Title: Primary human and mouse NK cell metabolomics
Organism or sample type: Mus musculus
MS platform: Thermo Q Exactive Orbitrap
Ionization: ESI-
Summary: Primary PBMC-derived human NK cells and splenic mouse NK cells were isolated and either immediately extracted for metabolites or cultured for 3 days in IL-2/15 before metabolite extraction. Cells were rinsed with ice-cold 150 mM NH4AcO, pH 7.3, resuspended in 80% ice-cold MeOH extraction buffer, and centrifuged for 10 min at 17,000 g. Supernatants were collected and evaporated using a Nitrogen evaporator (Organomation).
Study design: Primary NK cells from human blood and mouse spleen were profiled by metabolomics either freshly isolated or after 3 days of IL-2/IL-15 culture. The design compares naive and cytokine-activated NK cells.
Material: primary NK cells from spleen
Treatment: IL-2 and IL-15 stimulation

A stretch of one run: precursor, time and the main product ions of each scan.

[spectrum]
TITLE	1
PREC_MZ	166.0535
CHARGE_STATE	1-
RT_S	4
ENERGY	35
166.0535	1000
79.9561	364
80.9639	37
68.9946	26

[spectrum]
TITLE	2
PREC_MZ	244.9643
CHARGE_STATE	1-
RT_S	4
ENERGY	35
60.9918	1000
166.0540	519
120.1362	397
124.9914	362
91.0793	360
82.0825	335
88.1167	322
130.0572	313
85.0281	299

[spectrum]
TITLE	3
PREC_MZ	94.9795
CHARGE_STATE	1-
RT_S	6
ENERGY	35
76.9689	1000
94.9795	386

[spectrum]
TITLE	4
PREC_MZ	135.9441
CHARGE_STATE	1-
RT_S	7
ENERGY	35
109.9409	1000
135.9441	753

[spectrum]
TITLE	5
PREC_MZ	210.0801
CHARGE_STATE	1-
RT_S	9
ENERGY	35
166.0535	1000
79.9562	61

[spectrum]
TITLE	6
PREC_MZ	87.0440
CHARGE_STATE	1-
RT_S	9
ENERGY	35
87.0440	1000
71.8226	17
70.6467	17
67.5487	16
52.3218	15
63.7639	15

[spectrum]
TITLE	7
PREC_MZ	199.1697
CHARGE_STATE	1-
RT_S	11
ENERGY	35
199.1697	1000
128.9960	863
68.9946	212
58.9926	178
146.9864	94
155.1067	46
99.0052	45
87.0075	35
94.9541	33
185.8218	32
89.0978	26
57.0334	23

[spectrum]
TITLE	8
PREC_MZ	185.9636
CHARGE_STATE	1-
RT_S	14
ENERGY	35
115.9607	1000
60.9920	804
61.9955	447
125.0965	389
133.9237	302
133.8573	278
51.9570	242

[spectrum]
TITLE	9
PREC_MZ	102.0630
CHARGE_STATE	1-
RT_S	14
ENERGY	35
102.0630	1000
60.9919	788
73.0284	44
91.0792	33
57.0331	29
54.0144	28
53.0346	22

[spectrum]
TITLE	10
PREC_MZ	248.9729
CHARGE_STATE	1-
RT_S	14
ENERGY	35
248.9733	1000
62.9961	54
60.9920	45
137.0231	42
180.0904	35
157.0131	32

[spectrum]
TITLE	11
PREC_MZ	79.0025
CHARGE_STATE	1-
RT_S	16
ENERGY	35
60.9919	1000
78.9986	35
58.9928	34

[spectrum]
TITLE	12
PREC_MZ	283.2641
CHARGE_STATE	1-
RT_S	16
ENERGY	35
283.2643	1000
134.9616	28
99.1128	27

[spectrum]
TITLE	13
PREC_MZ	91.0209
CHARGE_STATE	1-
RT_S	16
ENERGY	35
74.9896	1000
91.0210	170
75.9610	109
59.0128	87
71.0126	21

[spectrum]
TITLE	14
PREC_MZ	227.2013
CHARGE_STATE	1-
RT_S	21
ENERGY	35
227.2015	1000
73.0282	39
83.0498	34

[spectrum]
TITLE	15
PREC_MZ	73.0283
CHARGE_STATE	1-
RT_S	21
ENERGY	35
73.0283	1000
51.2931	19
70.2614	19
50.9088	13

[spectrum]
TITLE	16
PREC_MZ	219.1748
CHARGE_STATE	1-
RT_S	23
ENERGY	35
219.1752	1000
91.0775	79
201.1132	49
121.0600	28
57.0332	27
55.9545	26
56.8982	24

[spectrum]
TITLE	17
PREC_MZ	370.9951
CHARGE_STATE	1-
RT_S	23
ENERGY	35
60.9919	1000
91.0779	29
166.0532	23
94.9102	21
230.1968	21
302.0787	21
243.8438	20

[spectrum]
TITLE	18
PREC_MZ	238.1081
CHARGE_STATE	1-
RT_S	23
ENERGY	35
194.1181	1000
238.1084	794
94.0652	519
91.0766	491
125.0603	383
71.9051	342

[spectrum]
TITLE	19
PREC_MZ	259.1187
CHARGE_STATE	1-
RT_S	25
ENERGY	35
87.0079	1000
97.0652	564
91.0765	489
259.1194	416

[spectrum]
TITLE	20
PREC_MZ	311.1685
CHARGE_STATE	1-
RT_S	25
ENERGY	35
311.1686	1000
60.9920	117
183.0123	99
120.0035	60
290.9281	57
108.0537	56
50.9651	47

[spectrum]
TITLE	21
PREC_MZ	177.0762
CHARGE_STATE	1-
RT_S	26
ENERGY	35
73.0282	1000
177.0763	446
159.0658	415
126.8269	156
121.8333	148

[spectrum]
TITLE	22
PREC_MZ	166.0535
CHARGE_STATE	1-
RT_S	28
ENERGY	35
166.0535	1000
79.9562	348
80.9640	37
68.9945	25

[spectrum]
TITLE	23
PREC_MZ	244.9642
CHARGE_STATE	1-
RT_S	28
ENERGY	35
60.9919	1000
57.0334	444
59.0124	309
59.0724	247

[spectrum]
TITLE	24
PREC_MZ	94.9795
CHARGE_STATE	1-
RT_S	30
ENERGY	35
76.9688	1000
94.9794	411

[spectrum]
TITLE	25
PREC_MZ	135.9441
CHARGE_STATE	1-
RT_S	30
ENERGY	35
109.9409	1000
135.9440	727

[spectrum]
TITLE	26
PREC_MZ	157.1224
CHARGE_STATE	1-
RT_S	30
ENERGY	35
157.1225	1000
113.0596	88
87.0074	31
95.0491	27
113.0962	25
135.0728	12
127.0130	12
73.9642	11

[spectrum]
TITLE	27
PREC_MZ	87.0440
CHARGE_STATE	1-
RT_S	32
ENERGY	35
87.0440	1000
80.9716	19
71.8599	17
63.7291	15
68.6984	15
50.2719	14
57.3267	13
55.1948	13

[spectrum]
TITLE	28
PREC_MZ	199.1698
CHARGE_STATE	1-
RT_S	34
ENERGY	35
199.1696	1000
128.9959	820
68.9946	205
58.9927	185
146.9866	74
99.0055	54
189.8309	41
155.1068	38
57.0333	33
137.0966	33
111.1003	33
189.1688	31

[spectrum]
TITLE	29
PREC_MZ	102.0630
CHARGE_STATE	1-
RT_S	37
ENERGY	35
102.0630	1000
60.9919	834
57.0333	65
75.9698	28

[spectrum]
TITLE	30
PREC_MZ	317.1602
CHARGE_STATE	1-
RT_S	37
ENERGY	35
87.0074	1000
91.0788	754
143.0705	702
163.0173	667
317.1613	576
115.8372	454
149.0966	453
141.0235	452
91.0182	451
57.0712	442
107.9624	410
109.9401	407

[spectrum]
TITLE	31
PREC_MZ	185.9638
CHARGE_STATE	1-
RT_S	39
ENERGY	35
60.9919	1000
115.9606	682
91.0767	475
125.0965	418
146.9374	402
106.8822	334
128.0361	318
72.9579	277

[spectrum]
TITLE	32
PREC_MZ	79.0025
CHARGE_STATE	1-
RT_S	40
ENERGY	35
60.9919	1000
58.9925	51
78.9990	23
62.3795	21

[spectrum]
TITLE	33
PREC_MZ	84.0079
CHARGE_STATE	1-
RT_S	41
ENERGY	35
53.2606	1000
62.0007	916
62.3658	903
71.1331	868
61.9214	819
58.8661	814

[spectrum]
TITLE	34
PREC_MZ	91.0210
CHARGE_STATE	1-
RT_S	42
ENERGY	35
74.9896	1000
91.0209	199
75.9610	123
59.0127	88
58.0047	24
72.9921	24
71.0127	22

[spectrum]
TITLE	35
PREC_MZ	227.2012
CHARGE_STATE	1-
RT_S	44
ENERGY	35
227.2013	1000
91.0795	72
73.0280	72
221.2042	48
113.0235	46

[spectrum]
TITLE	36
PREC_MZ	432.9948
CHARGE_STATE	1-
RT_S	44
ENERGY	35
60.9919	1000
91.0791	33
284.7429	24
268.1422	22
234.0501	22
184.1829	21

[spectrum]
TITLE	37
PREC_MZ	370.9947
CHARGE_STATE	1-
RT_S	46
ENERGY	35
60.9919	1000
166.0536	65
91.0771	39
258.2613	23

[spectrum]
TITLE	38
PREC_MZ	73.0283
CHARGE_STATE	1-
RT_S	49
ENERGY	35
73.0283	1000
57.1075	20
65.9869	16
70.3747	15
50.5338	15

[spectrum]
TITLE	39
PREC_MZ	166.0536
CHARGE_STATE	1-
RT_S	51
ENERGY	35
166.0536	1000
79.9562	353
80.9640	35
68.9945	25

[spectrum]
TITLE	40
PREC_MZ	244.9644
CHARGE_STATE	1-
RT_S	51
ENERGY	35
60.9919	1000
91.0788	840
166.0530	627
186.0227	581
188.8578	537
152.9782	533
177.1303	526
91.0739	491

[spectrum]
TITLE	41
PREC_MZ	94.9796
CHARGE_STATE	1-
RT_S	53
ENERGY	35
76.9688	1000
94.9795	364

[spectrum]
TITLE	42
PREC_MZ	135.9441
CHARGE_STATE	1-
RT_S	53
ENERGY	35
109.9409	1000
135.9441	748

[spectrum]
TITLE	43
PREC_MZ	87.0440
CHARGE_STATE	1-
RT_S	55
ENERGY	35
87.0440	1000
60.0382	16
80.5312	14
52.1920	13
57.7274	13

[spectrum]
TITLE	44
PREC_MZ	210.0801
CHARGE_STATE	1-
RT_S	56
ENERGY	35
166.0535	1000
79.9563	80

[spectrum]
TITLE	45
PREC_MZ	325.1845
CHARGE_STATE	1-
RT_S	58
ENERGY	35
325.1843	1000
91.0773	186
163.0056	131
189.9639	99
82.8758	87
56.9970	77
65.0488	71

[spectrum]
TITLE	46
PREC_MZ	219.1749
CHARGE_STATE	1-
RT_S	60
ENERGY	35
219.1752	1000
201.1125	49
57.0334	42
91.0788	33
157.8037	26
151.8231	22
58.9046	22

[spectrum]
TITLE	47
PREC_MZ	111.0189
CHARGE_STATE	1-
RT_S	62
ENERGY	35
111.0189	1000
91.0766	22
83.0489	20
64.4448	14
57.1443	12
55.8442	12

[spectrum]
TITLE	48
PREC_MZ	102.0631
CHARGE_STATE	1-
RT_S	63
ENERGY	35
102.0631	1000
60.9920	849
57.0333	61
73.0283	39
52.9121	21

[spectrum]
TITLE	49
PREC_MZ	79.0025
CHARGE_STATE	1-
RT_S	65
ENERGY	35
60.9919	1000
58.9927	40
78.9987	34
63.8802	26
62.5992	25
69.6816	24
59.5090	21

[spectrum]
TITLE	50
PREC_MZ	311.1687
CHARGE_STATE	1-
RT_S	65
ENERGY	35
311.1685	1000
91.0783	118
292.3454	59
60.9917	57
135.8261	55
57.9498	53
81.8896	47

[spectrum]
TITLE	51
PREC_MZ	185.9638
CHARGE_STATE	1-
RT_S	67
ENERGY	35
60.9918	1000
115.9605	893
91.0768	855
114.9570	636
171.9649	477
124.0755	395
125.0965	383
89.9101	344
87.0075	330
